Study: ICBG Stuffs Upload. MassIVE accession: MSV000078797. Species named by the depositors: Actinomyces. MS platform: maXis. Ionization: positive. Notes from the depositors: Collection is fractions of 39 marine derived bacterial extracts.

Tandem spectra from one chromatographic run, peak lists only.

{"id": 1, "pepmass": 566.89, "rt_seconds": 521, "moz": [69.91, 90.98, 98.82, 140.88, 158.96, 159.08, 159.96, 160.98, 163.14, 169.19, 176.97, 193.09, 194.08, 196.54, 226.95, 227.00, 310.31, 372.15, 432.73, 474.37, 497.36, 509.45, 535.32, 544.67, 549.36, 562.89, 563.36, 564.40], "int": [208, 519, 161, 220, 889, 201, 161, 130, 208, 208, 169, 134, 181, 177, 999, 142, 142, 142, 165, 130, 165, 161, 157, 197, 138, 212, 185, 161]}

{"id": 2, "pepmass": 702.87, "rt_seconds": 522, "moz": [53.64, 71.38, 85.07, 135.01, 158.96, 160.98, 163.87, 226.95, 227.96, 230.93, 232.08, 242.93, 263.12, 320.86, 362.92, 370.88, 377.35, 401.31, 487.78, 494.74, 503.87, 623.54, 643.54, 670.93, 672.46, 681.76, 702.48, 703.13], "int": [105, 85, 114, 80, 436, 84, 82, 999, 144, 124, 85, 93, 94, 94, 87, 89, 84, 78, 91, 78, 84, 100, 82, 78, 80, 91, 107, 78]}

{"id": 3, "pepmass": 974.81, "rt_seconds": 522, "moz": [90.98, 108.17, 115.49, 155.11, 158.96, 171.47, 226.95, 235.12, 265.95, 293.99, 294.94, 309.15, 333.58, 346.00, 362.92, 388.91, 430.91, 432.90, 498.90, 566.89, 618.75, 624.85, 630.47, 634.88, 771.49, 859.83, 950.59, 971.63], "int": [112, 123, 128, 109, 279, 109, 999, 123, 145, 134, 153, 240, 139, 120, 382, 109, 339, 131, 284, 117, 112, 136, 134, 112, 106, 126, 145, 112]}

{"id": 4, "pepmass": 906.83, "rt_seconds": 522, "moz": [146.51, 158.96, 196.78, 218.95, 226.95, 231.05, 255.04, 256.36, 293.18, 311.30, 336.93, 362.92, 362.99, 364.92, 376.32, 387.26, 410.89, 420.86, 430.91, 431.91, 434.90, 436.94, 437.24, 497.34, 564.85, 602.83, 611.95, 843.76], "int": [129, 202, 114, 116, 999, 114, 119, 111, 129, 116, 116, 466, 119, 119, 135, 176, 114, 160, 481, 181, 132, 111, 116, 124, 129, 137, 111, 122]}

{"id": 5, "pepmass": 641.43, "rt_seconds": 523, "moz": [84.69, 111.03, 118.30, 124.09, 137.63, 165.02, 211.06, 226.95, 245.91, 255.23, 300.80, 366.91, 377.24, 431.26, 438.79, 481.85, 496.92, 556.51, 569.51, 571.40, 571.51, 574.37, 581.84, 612.40, 638.42, 641.43, 641.55, 641.59], "int": [243, 300, 266, 318, 254, 300, 243, 243, 277, 277, 248, 335, 289, 237, 237, 318, 266, 248, 254, 306, 248, 248, 271, 243, 248, 999, 404, 722]}

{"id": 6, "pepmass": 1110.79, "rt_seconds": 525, "moz": [106.65, 158.96, 210.16, 210.29, 226.95, 283.03, 289.14, 356.03, 357.06, 362.92, 372.16, 377.21, 430.92, 487.43, 560.91, 566.89, 611.57, 636.54, 702.85, 703.76, 750.78, 826.10, 835.41, 854.22, 874.37, 950.95, 961.18, 975.93], "int": [242, 359, 218, 247, 999, 218, 233, 388, 228, 340, 228, 218, 364, 267, 213, 209, 247, 213, 247, 218, 252, 204, 223, 213, 209, 247, 209, 209]}

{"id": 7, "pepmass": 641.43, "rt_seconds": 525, "moz": [143.10, 158.98, 179.06, 180.98, 196.71, 226.95, 243.92, 244.90, 279.13, 280.92, 344.12, 347.88, 371.17, 398.87, 431.36, 456.57, 459.33, 477.84, 504.46, 512.45, 553.42, 605.40, 606.40, 607.40, 619.89, 639.40, 641.44, 641.56], "int": [416, 310, 394, 356, 379, 333, 310, 340, 401, 356, 379, 310, 371, 303, 394, 310, 303, 348, 333, 325, 310, 363, 340, 318, 477, 348, 999, 507]}

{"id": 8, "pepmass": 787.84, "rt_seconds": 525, "moz": [48.31, 122.09, 158.96, 175.03, 177.09, 226.95, 243.94, 273.17, 279.09, 281.11, 289.21, 298.93, 310.91, 321.86, 330.24, 354.93, 381.21, 395.21, 459.24, 461.16, 572.89, 606.30, 711.55, 763.95, 784.21, 785.50, 785.65, 787.51], "int": [276, 311, 678, 226, 221, 999, 211, 256, 241, 246, 251, 291, 221, 261, 226, 211, 221, 236, 241, 251, 221, 211, 231, 276, 241, 221, 206, 246]}

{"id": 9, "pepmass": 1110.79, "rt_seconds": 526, "moz": [90.98, 94.11, 106.95, 119.46, 158.97, 158.98, 159.97, 160.75, 189.08, 226.95, 227.95, 242.92, 294.93, 297.00, 362.92, 365.33, 377.16, 430.91, 431.91, 479.26, 502.95, 566.89, 623.42, 628.83, 686.12, 699.59, 739.95, 1110.86], "int": [214, 219, 200, 288, 214, 400, 258, 258, 190, 999, 268, 205, 195, 195, 697, 249, 292, 643, 224, 229, 200, 346, 210, 190, 195, 200, 283, 224]}

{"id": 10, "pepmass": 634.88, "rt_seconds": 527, "moz": [49.89, 51.85, 145.72, 150.16, 158.96, 176.98, 226.95, 226.99, 238.14, 252.87, 259.00, 308.23, 351.20, 353.88, 362.93, 389.19, 422.31, 532.36, 589.90, 591.71, 609.40, 611.75, 631.29, 632.49, 633.15, 633.20, 634.92, 635.18], "int": [95, 106, 106, 102, 466, 95, 999, 80, 95, 104, 80, 82, 88, 80, 121, 90, 80, 91, 75, 97, 84, 95, 80, 97, 192, 108, 104, 119]}

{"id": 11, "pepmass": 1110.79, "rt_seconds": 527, "moz": [107.97, 156.92, 158.97, 173.02, 202.00, 226.95, 226.99, 228.96, 232.08, 270.97, 279.02, 326.11, 362.93, 363.91, 376.33, 430.91, 441.33, 474.91, 498.90, 566.89, 614.79, 634.85, 655.64, 689.58, 777.81, 834.38, 860.83, 1072.21], "int": [144, 170, 160, 138, 154, 999, 144, 199, 147, 160, 141, 166, 317, 138, 138, 522, 141, 141, 215, 333, 157, 173, 166, 150, 189, 166, 144, 150]}

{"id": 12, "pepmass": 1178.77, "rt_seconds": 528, "moz": [54.07, 154.98, 167.29, 174.94, 226.95, 227.96, 242.92, 243.93, 252.89, 292.20, 294.93, 362.92, 382.92, 430.91, 437.19, 471.75, 498.93, 507.53, 508.88, 514.48, 519.18, 566.89, 609.56, 633.07, 634.88, 771.92, 902.79, 1173.10], "int": [296, 345, 290, 278, 999, 271, 284, 278, 345, 253, 240, 641, 345, 771, 240, 259, 333, 271, 265, 265, 240, 240, 240, 253, 382, 247, 253, 296]}

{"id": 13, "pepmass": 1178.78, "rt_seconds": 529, "moz": [134.91, 158.97, 207.75, 216.02, 226.95, 248.65, 261.78, 274.03, 294.94, 310.15, 330.89, 343.19, 362.93, 430.92, 460.79, 503.30, 566.90, 634.89, 659.40, 763.20, 803.38, 817.08, 896.75, 936.70, 972.82, 1008.08, 1042.87, 1073.03], "int": [234, 262, 312, 268, 999, 352, 212, 212, 251, 229, 223, 279, 508, 737, 229, 268, 430, 218, 346, 234, 246, 257, 257, 218, 273, 257, 218, 251]}

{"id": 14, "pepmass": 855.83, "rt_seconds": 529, "moz": [97.95, 132.27, 158.44, 158.97, 161.01, 226.95, 233.08, 242.92, 243.94, 261.24, 277.17, 310.91, 335.18, 362.92, 379.09, 447.90, 552.77, 562.79, 606.83, 625.34, 634.79, 671.51, 774.01, 786.71, 825.65, 853.56, 855.71, 855.77], "int": [271, 233, 228, 335, 257, 999, 276, 271, 257, 247, 218, 223, 271, 398, 257, 271, 247, 213, 218, 218, 238, 233, 223, 218, 228, 291, 378, 247]}

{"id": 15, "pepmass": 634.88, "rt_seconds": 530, "moz": [88.50, 106.21, 158.76, 158.97, 159.97, 226.95, 226.98, 227.94, 230.93, 232.09, 240.42, 248.93, 295.09, 310.28, 317.18, 331.90, 345.18, 353.36, 369.21, 373.32, 408.24, 434.90, 495.35, 597.55, 601.37, 603.40, 624.48, 634.95], "int": [140, 130, 117, 999, 117, 950, 140, 114, 109, 166, 119, 114, 122, 148, 125, 132, 117, 138, 125, 112, 112, 114, 122, 114, 119, 117, 117, 122]}

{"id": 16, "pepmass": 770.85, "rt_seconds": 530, "moz": [61.26, 80.95, 85.56, 90.98, 95.83, 143.04, 158.96, 159.96, 175.95, 179.15, 186.99, 192.22, 226.91, 226.95, 228.96, 252.17, 294.93, 350.85, 362.93, 363.94, 430.92, 517.82, 633.17, 701.41, 710.62, 736.18, 764.54, 770.93], "int": [96, 85, 83, 87, 80, 99, 328, 83, 89, 96, 81, 89, 106, 999, 96, 78, 133, 101, 133, 92, 101, 90, 81, 81, 81, 97, 81, 81]}

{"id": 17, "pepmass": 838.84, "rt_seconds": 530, "moz": [63.66, 64.76, 125.12, 158.97, 176.46, 177.14, 193.08, 206.92, 223.66, 226.95, 243.95, 248.17, 261.15, 277.15, 294.94, 329.24, 362.93, 430.91, 456.84, 487.38, 498.93, 800.75, 814.87, 818.54, 819.21, 836.41, 838.55, 838.62], "int": [80, 95, 82, 278, 99, 80, 79, 86, 75, 999, 91, 82, 80, 88, 131, 86, 201, 269, 77, 79, 86, 106, 97, 84, 88, 88, 80, 135]}

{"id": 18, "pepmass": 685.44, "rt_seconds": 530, "moz": [141.09, 158.96, 189.03, 194.16, 217.13, 226.96, 232.83, 259.13, 283.26, 286.05, 368.40, 389.24, 438.28, 493.64, 511.84, 522.01, 526.69, 606.38, 626.39, 652.21, 652.66, 660.06, 667.11, 682.77, 683.42, 683.63, 685.44, 685.52], "int": [101, 91, 114, 101, 108, 188, 97, 106, 89, 81, 85, 85, 105, 134, 110, 89, 95, 124, 101, 81, 108, 128, 101, 97, 170, 161, 999, 132]}

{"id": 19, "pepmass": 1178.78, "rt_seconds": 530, "moz": [61.54, 158.97, 201.28, 226.95, 270.98, 294.94, 296.98, 298.91, 305.17, 362.93, 398.54, 421.88, 424.88, 430.92, 468.35, 491.16, 498.17, 498.90, 505.40, 525.44, 556.86, 566.89, 583.81, 702.86, 746.65, 771.34, 851.85, 893.70], "int": [265, 496, 278, 715, 311, 417, 291, 265, 291, 999, 324, 271, 291, 463, 344, 318, 298, 642, 265, 284, 337, 596, 311, 443, 351, 278, 265, 298]}

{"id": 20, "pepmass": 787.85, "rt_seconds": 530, "moz": [75.51, 106.81, 150.92, 158.97, 159.98, 182.08, 201.13, 207.13, 226.95, 259.00, 301.20, 303.23, 372.17, 401.24, 425.28, 449.39, 489.85, 502.33, 550.31, 616.52, 627.61, 657.51, 661.50, 704.38, 756.53, 758.48, 785.74, 786.07], "int": [226, 221, 236, 363, 198, 207, 283, 236, 999, 198, 207, 226, 221, 193, 203, 198, 212, 217, 217, 203, 221, 198, 221, 254, 207, 221, 198, 240]}

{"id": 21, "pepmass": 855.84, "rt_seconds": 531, "moz": [107.97, 125.20, 145.54, 158.96, 221.09, 226.95, 227.95, 252.61, 256.42, 294.94, 318.21, 319.21, 327.23, 430.91, 447.91, 449.81, 451.07, 466.31, 509.23, 545.78, 569.43, 600.56, 637.56, 715.54, 785.66, 793.77, 853.62, 855.67], "int": [261, 261, 236, 350, 295, 999, 246, 221, 290, 197, 276, 212, 226, 295, 458, 221, 266, 241, 217, 280, 241, 212, 246, 226, 221, 207, 241, 202]}

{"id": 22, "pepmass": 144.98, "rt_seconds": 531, "moz": [64.75, 77.66, 93.65, 94.94, 103.96, 105.96, 118.06, 121.97, 123.97, 131.07, 131.96, 132.96, 133.96, 134.01], "int": [425, 435, 514, 158, 999, 673, 504, 722, 682, 613, 504, 415, 386, 198]}

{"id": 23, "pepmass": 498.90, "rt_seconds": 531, "moz": [61.20, 72.99, 90.98, 99.50, 129.02, 158.96, 183.10, 184.89, 207.13, 226.87, 226.95, 227.97, 229.71, 232.93, 253.77, 292.21, 297.20, 305.21, 330.73, 331.05, 443.33, 452.31, 461.40, 463.25, 485.39, 496.32, 496.83, 499.27], "int": [236, 296, 256, 80, 226, 999, 171, 221, 256, 176, 567, 125, 120, 211, 80, 196, 211, 241, 40, 45, 236, 120, 306, 161, 120, 296, 261, 151]}

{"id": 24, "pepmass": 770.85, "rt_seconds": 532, "moz": [47.37, 47.69, 86.96, 113.06, 158.96, 212.64, 226.95, 257.14, 289.86, 291.12, 310.15, 348.92, 348.97, 359.22, 362.92, 366.89, 377.15, 403.31, 404.85, 422.10, 430.91, 521.43, 553.50, 574.90, 708.68, 726.15, 749.82, 770.68], "int": [214, 152, 168, 140, 884, 161, 999, 168, 136, 183, 140, 140, 168, 143, 316, 270, 152, 155, 146, 152, 282, 164, 140, 146, 161, 149, 140, 177]}

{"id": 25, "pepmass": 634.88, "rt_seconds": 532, "moz": [63.72, 74.10, 90.97, 93.22, 123.04, 133.10, 158.96, 161.02, 199.15, 226.95, 248.20, 253.13, 294.94, 311.30, 362.92, 375.31, 455.65, 537.40, 554.36, 571.28, 574.41, 580.94, 595.34, 602.34, 609.09, 609.73, 633.35, 634.74], "int": [104, 92, 97, 130, 111, 101, 647, 113, 104, 999, 106, 109, 106, 94, 113, 121, 94, 111, 113, 99, 135, 97, 121, 101, 104, 94, 106, 97]}

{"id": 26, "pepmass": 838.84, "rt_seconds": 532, "moz": [73.32, 90.97, 125.59, 145.92, 158.81, 158.96, 159.97, 219.13, 226.95, 227.95, 228.96, 260.13, 294.94, 295.94, 306.18, 315.94, 362.92, 381.09, 381.85, 415.38, 430.91, 490.86, 498.88, 528.84, 574.92, 794.53, 837.03, 838.69], "int": [80, 89, 70, 73, 70, 111, 69, 69, 999, 124, 64, 83, 191, 75, 72, 73, 170, 67, 91, 66, 102, 72, 66, 70, 67, 75, 81, 75]}

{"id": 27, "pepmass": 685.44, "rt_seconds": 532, "moz": [313.20, 329.26, 356.28, 373.14, 425.29, 481.62, 501.28, 513.43, 561.52, 570.17, 587.52, 590.36, 614.54, 639.75, 656.54, 663.12, 667.81, 681.40, 681.57, 681.61, 682.45, 683.43, 683.54, 683.59, 683.63, 685.44, 685.57, 685.64], "int": [147, 181, 304, 161, 144, 150, 147, 157, 157, 147, 205, 161, 154, 157, 154, 147, 270, 157, 150, 144, 154, 277, 246, 243, 349, 999, 205, 253]}

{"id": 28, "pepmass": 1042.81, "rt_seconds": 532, "moz": [58.71, 127.72, 135.00, 135.38, 136.56, 158.96, 226.95, 235.14, 273.11, 294.93, 311.93, 362.93, 362.96, 363.94, 381.16, 430.91, 459.25, 479.14, 480.15, 481.21, 498.54, 503.84, 651.97, 685.44, 703.88, 711.10, 895.64, 1011.87], "int": [118, 160, 121, 115, 135, 121, 999, 115, 115, 166, 132, 317, 104, 104, 107, 267, 104, 121, 107, 118, 104, 143, 112, 208, 115, 121, 112, 129]}

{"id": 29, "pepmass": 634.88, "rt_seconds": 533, "moz": [55.16, 70.49, 145.60, 158.96, 166.83, 197.09, 221.12, 226.95, 270.99, 281.11, 294.94, 294.98, 311.29, 348.27, 361.23, 365.21, 409.23, 439.25, 499.30, 528.01, 544.58, 581.06, 608.71, 611.07, 631.38, 631.44, 631.51, 635.07], "int": [155, 178, 185, 710, 158, 178, 188, 999, 188, 205, 175, 165, 155, 158, 145, 155, 151, 158, 151, 182, 205, 185, 175, 155, 182, 148, 155, 192]}

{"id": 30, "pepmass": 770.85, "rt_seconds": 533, "moz": [47.30, 83.56, 158.96, 159.12, 182.68, 226.44, 226.95, 239.12, 243.94, 249.18, 295.03, 320.15, 338.96, 362.93, 364.94, 381.31, 390.22, 430.91, 439.32, 520.08, 627.52, 669.65, 705.50, 711.50, 732.65, 734.50, 763.20, 770.53], "int": [93, 84, 307, 84, 77, 79, 999, 82, 129, 87, 87, 77, 79, 91, 86, 94, 103, 122, 86, 94, 80, 80, 143, 77, 79, 89, 94, 108]}

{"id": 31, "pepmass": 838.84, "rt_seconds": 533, "moz": [52.21, 72.60, 116.74, 134.98, 158.85, 158.96, 176.64, 208.94, 225.32, 226.95, 228.94, 263.13, 267.98, 296.95, 327.98, 343.13, 362.92, 364.93, 367.90, 430.91, 538.93, 589.38, 645.83, 737.62, 802.51, 836.63, 837.04, 838.67], "int": [187, 175, 183, 175, 187, 467, 206, 190, 222, 999, 338, 241, 171, 183, 171, 179, 498, 175, 190, 295, 202, 202, 198, 175, 210, 229, 175, 194]}

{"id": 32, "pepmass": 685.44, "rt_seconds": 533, "moz": [78.64, 123.12, 147.00, 185.88, 190.94, 193.09, 205.09, 226.95, 232.94, 248.91, 251.01, 299.92, 352.22, 371.18, 383.20, 386.60, 392.85, 402.42, 404.64, 418.37, 474.31, 484.87, 667.53, 667.74, 683.59, 683.64, 685.43, 685.53], "int": [320, 293, 346, 313, 340, 393, 333, 440, 286, 286, 326, 300, 426, 333, 326, 286, 286, 293, 333, 366, 400, 340, 286, 293, 366, 526, 999, 406]}

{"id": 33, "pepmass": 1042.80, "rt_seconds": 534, "moz": [158.96, 168.33, 210.55, 226.95, 227.95, 256.98, 291.12, 294.93, 361.26, 362.93, 363.93, 365.92, 420.96, 430.91, 432.90, 498.90, 533.30, 566.90, 569.44, 624.83, 638.32, 830.41, 881.82, 888.77, 905.19, 996.75, 1000.57, 1042.74], "int": [302, 100, 98, 999, 157, 94, 126, 128, 111, 274, 128, 98, 131, 331, 91, 181, 100, 150, 91, 165, 111, 133, 107, 96, 107, 96, 139, 94]}

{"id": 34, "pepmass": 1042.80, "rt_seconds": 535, "moz": [84.16, 93.00, 112.16, 135.00, 158.96, 219.06, 226.95, 227.95, 227.97, 242.92, 250.17, 270.92, 320.90, 328.23, 362.92, 383.14, 415.82, 430.92, 430.99, 431.94, 544.47, 566.88, 647.40, 708.87, 740.78, 751.12, 838.87, 996.19], "int": [146, 142, 153, 187, 427, 142, 999, 156, 222, 177, 205, 149, 166, 177, 357, 173, 156, 312, 146, 212, 156, 208, 146, 170, 146, 146, 236, 166]}

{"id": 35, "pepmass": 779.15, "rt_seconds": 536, "moz": [93.83, 104.60, 118.46, 134.05, 158.96, 159.00, 184.97, 189.01, 226.95, 243.09, 243.93, 263.15, 273.19, 301.20, 305.14, 318.89, 371.17, 420.33, 429.25, 486.42, 488.83, 554.38, 651.56, 687.14, 745.02, 776.17, 777.50, 779.03], "int": [240, 342, 272, 246, 630, 246, 240, 240, 999, 251, 310, 272, 320, 246, 299, 240, 331, 262, 267, 326, 251, 283, 256, 246, 251, 337, 283, 294]}

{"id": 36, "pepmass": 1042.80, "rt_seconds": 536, "moz": [86.41, 106.06, 147.73, 158.96, 160.76, 170.44, 223.53, 226.95, 227.97, 242.93, 270.97, 272.22, 294.94, 315.86, 323.87, 362.93, 430.91, 430.95, 431.91, 432.82, 498.90, 567.94, 585.10, 653.42, 655.29, 679.43, 681.38, 859.22], "int": [111, 111, 158, 193, 131, 126, 109, 999, 109, 114, 126, 109, 173, 153, 116, 257, 603, 210, 104, 106, 104, 109, 136, 106, 106, 109, 124, 111]}

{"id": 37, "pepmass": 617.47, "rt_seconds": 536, "moz": [121.07, 125.10, 158.96, 162.94, 264.13, 265.13, 387.24, 412.28, 417.30, 422.01, 472.26, 475.33, 481.71, 487.30, 515.49, 526.01, 543.49, 553.44, 555.41, 555.52, 614.44, 614.74, 615.36, 615.40, 615.46, 615.52, 615.59, 617.46], "int": [277, 200, 223, 182, 227, 182, 223, 236, 182, 213, 241, 186, 213, 195, 186, 218, 213, 182, 236, 204, 191, 272, 195, 218, 263, 500, 204, 999]}

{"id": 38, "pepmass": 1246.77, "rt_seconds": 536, "moz": [158.96, 161.05, 192.84, 205.12, 218.02, 226.95, 311.13, 362.93, 362.98, 378.04, 430.92, 434.09, 439.23, 443.10, 464.19, 470.26, 566.87, 595.41, 610.28, 634.87, 689.48, 836.34, 889.86, 895.77, 956.17, 971.27, 996.34, 1043.90], "int": [274, 137, 178, 175, 178, 999, 181, 243, 127, 154, 530, 127, 168, 127, 133, 127, 240, 140, 144, 315, 127, 205, 181, 137, 133, 154, 144, 127]}

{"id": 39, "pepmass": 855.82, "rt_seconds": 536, "moz": [48.15, 83.23, 90.98, 132.98, 152.33, 158.96, 176.45, 226.95, 228.95, 243.94, 283.02, 302.20, 305.10, 311.92, 312.93, 329.30, 349.90, 362.92, 381.85, 413.25, 447.32, 492.85, 498.91, 610.36, 653.46, 759.38, 837.21, 852.57], "int": [314, 333, 364, 278, 308, 574, 308, 999, 314, 265, 327, 314, 314, 290, 265, 290, 364, 493, 314, 271, 265, 308, 290, 327, 284, 271, 271, 432]}

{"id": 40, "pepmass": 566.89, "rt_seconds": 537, "moz": [53.30, 54.86, 56.28, 90.97, 121.93, 147.11, 154.86, 155.06, 158.02, 158.96, 162.99, 180.03, 195.06, 226.95, 230.11, 257.98, 304.18, 389.11, 399.19, 467.81, 501.47, 503.38, 524.33, 533.84, 563.40, 564.36, 564.51, 565.27], "int": [158, 122, 145, 292, 138, 135, 135, 177, 155, 999, 125, 145, 122, 647, 128, 164, 177, 128, 141, 145, 135, 141, 148, 141, 145, 214, 135, 135]}

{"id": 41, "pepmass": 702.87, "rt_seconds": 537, "moz": [75.49, 90.98, 114.07, 139.11, 141.96, 158.96, 191.03, 226.95, 226.99, 227.96, 228.96, 229.18, 293.04, 298.91, 301.19, 434.89, 520.83, 544.84, 599.52, 667.51, 669.51, 670.20, 670.94, 699.51, 699.59, 699.63, 700.63, 701.31], "int": [70, 79, 98, 72, 70, 366, 75, 999, 75, 117, 81, 68, 76, 75, 86, 70, 82, 73, 75, 82, 81, 79, 73, 101, 87, 86, 68, 70]}

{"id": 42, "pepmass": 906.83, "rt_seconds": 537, "moz": [77.27, 138.04, 152.83, 158.96, 176.07, 210.37, 226.95, 227.94, 228.96, 230.47, 283.25, 294.47, 294.93, 298.92, 307.54, 337.16, 362.92, 364.93, 403.56, 430.83, 430.91, 430.98, 454.83, 542.82, 583.46, 703.37, 706.85, 903.14], "int": [64, 61, 62, 404, 65, 64, 999, 70, 76, 65, 69, 67, 142, 85, 69, 67, 329, 69, 67, 65, 256, 67, 75, 64, 65, 62, 73, 62]}

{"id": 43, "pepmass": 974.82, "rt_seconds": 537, "moz": [60.33, 90.98, 116.29, 143.56, 158.96, 223.10, 226.95, 227.95, 228.62, 230.98, 238.16, 270.89, 279.78, 294.85, 298.92, 311.98, 362.92, 387.33, 430.91, 470.39, 525.97, 568.88, 582.85, 671.39, 784.65, 845.13, 952.06, 958.59], "int": [123, 109, 93, 105, 200, 98, 999, 177, 98, 114, 137, 112, 93, 98, 93, 119, 435, 105, 452, 112, 100, 121, 93, 107, 123, 109, 98, 102]}

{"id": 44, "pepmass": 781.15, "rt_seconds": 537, "moz": [90.98, 150.66, 158.96, 174.93, 213.11, 226.95, 231.10, 233.11, 238.95, 281.90, 294.93, 348.89, 363.33, 371.12, 442.85, 447.90, 470.84, 498.89, 500.20, 507.35, 509.45, 510.82, 599.53, 608.39, 613.27, 777.48, 779.49, 781.16], "int": [253, 278, 290, 271, 321, 999, 259, 302, 314, 314, 278, 339, 351, 278, 327, 271, 253, 302, 265, 284, 395, 290, 253, 253, 351, 278, 253, 549]}

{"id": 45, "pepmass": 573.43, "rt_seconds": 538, "moz": [135.08, 136.28, 141.24, 162.93, 165.08, 181.68, 189.09, 195.10, 207.09, 263.12, 302.17, 303.08, 322.93, 331.87, 334.28, 338.06, 371.16, 384.83, 455.37, 473.45, 503.41, 515.43, 532.38, 553.03, 553.70, 571.55, 573.42, 573.53], "int": [335, 221, 375, 227, 324, 216, 255, 255, 312, 290, 233, 221, 261, 233, 221, 227, 261, 221, 227, 221, 295, 227, 267, 340, 295, 482, 999, 238]}

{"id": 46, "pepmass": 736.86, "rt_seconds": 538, "moz": [132.99, 134.94, 158.96, 160.90, 226.95, 228.94, 249.14, 258.96, 259.09, 268.96, 303.19, 329.24, 332.12, 347.19, 362.92, 381.31, 434.88, 468.86, 552.94, 560.85, 592.83, 671.39, 686.45, 690.09, 716.48, 718.79, 734.72, 735.15], "int": [204, 185, 185, 176, 999, 199, 236, 176, 208, 204, 213, 185, 185, 217, 180, 180, 185, 180, 227, 213, 236, 222, 194, 190, 208, 204, 227, 190]}

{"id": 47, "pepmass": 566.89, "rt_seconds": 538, "moz": [47.62, 51.42, 53.96, 90.98, 119.88, 135.02, 158.96, 162.94, 184.10, 204.43, 226.95, 229.00, 231.92, 235.12, 247.91, 263.65, 290.15, 293.18, 312.18, 366.81, 440.15, 477.28, 487.32, 501.50, 514.28, 523.44, 542.68, 563.99], "int": [292, 205, 255, 370, 196, 214, 926, 374, 210, 210, 999, 255, 246, 224, 201, 237, 269, 251, 201, 201, 214, 233, 201, 201, 205, 228, 201, 265]}

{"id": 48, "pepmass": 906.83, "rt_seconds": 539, "moz": [78.20, 90.97, 112.03, 123.10, 128.69, 132.53, 158.96, 192.56, 217.92, 226.95, 226.98, 227.95, 228.95, 233.07, 259.25, 291.22, 294.95, 301.70, 329.24, 362.93, 363.92, 430.90, 455.21, 567.48, 655.75, 843.54, 902.73, 904.21], "int": [108, 103, 103, 143, 110, 105, 223, 115, 105, 999, 153, 201, 128, 113, 128, 105, 228, 108, 113, 226, 123, 168, 105, 110, 105, 123, 105, 108]}

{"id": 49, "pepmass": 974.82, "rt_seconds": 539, "moz": [67.64, 86.36, 91.35, 153.71, 158.96, 163.83, 226.80, 226.95, 227.00, 227.95, 235.40, 237.10, 244.84, 271.15, 294.87, 294.94, 315.15, 362.93, 430.92, 469.38, 499.90, 534.45, 566.86, 573.35, 593.36, 633.44, 633.68, 692.80], "int": [102, 126, 120, 114, 239, 96, 102, 999, 112, 88, 102, 116, 98, 98, 96, 157, 92, 450, 251, 90, 133, 88, 110, 96, 90, 98, 88, 94]}

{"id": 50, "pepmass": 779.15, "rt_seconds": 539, "moz": [97.10, 114.10, 158.96, 159.96, 197.96, 200.96, 226.95, 261.11, 270.07, 362.92, 363.20, 382.22, 423.84, 434.89, 439.13, 439.86, 528.47, 539.35, 554.36, 583.87, 637.32, 648.75, 670.40, 677.35, 753.47, 754.15, 775.51, 779.14], "int": [545, 610, 999, 532, 558, 688, 960, 623, 506, 661, 519, 545, 649, 519, 532, 584, 843, 558, 610, 506, 506, 610, 532, 506, 584, 714, 558, 765]}

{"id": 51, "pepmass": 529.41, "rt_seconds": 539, "moz": [124.05, 158.97, 190.89, 215.16, 226.02, 226.94, 226.97, 249.14, 315.19, 327.72, 329.25, 343.21, 452.77, 461.34, 470.38, 472.38, 473.39, 482.41, 485.35, 485.43, 496.32, 526.44, 527.40, 527.56, 529.22, 529.28, 529.40, 529.47], "int": [380, 485, 380, 523, 466, 942, 361, 552, 428, 580, 352, 419, 580, 514, 380, 333, 733, 552, 380, 371, 323, 466, 380, 342, 323, 485, 999, 333]}
